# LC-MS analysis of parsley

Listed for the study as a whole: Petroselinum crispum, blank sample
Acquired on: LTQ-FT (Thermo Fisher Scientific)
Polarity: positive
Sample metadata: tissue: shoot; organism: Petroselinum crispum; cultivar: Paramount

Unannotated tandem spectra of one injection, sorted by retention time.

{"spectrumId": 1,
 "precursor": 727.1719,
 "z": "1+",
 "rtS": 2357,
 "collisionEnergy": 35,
 "Mz": [317.1185,359.1860,479.0441,547.1765,548.2801,565.1018],
 "relInt": [916,49,999,276,21,96]}

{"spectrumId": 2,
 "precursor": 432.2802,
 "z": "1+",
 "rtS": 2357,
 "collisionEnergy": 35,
 "Mz": [415.2058],
 "relInt": [999]}

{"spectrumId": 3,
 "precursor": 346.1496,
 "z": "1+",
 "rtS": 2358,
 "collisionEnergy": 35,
 "Mz": [162.9332,166.9295,328.8551],
 "relInt": [29,69,999]}

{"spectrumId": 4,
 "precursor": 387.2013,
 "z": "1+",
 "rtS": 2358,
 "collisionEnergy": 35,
 "Mz": [133.8575,193.0490,202.1151,207.2116,211.1252,225.1252,260.7759,266.0017,266.9518,275.2991,314.7150,325.1915,326.2922,327.1757,329.6534,343.1965,351.1588,357.2277,369.2461],
 "relInt": [26,44,43,42,96,308,26,33,106,50,85,51,22,56,92,62,62,21,999]}

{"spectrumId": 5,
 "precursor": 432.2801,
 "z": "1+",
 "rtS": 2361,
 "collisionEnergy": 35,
 "Mz": [415.1845],
 "relInt": [999]}

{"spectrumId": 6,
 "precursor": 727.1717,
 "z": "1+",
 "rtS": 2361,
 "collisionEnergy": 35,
 "Mz": [317.1641,359.1122,459.2969,479.1564,503.2075,547.1945,548.2542,565.1962],
 "relInt": [708,48,28,884,26,999,72,60]}

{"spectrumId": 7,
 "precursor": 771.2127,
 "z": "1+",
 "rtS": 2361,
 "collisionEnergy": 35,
 "Mz": [229.0529,258.0702,286.1436,301.0998],
 "relInt": [28,32,82,999]}

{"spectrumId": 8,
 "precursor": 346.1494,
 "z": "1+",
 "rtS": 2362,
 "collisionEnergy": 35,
 "Mz": [162.9992,167.0764,292.7481,328.7698],
 "relInt": [38,70,30,999]}

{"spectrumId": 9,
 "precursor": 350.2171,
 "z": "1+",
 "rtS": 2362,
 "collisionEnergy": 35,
 "Mz": [253.0911,332.1676],
 "relInt": [26,999]}

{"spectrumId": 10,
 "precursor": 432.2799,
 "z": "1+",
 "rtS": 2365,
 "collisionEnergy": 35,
 "Mz": [415.2295],
 "relInt": [999]}

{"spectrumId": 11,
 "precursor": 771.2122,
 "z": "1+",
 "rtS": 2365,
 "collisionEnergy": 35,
 "Mz": [228.9729,257.0800,258.0542,268.0754,286.1339,301.0318],
 "relInt": [29,20,31,22,83,999]}

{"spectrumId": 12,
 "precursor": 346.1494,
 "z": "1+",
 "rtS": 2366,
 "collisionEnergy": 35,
 "Mz": [162.8815,166.8498,293.0322,328.2640,328.8703],
 "relInt": [34,94,32,122,999]}
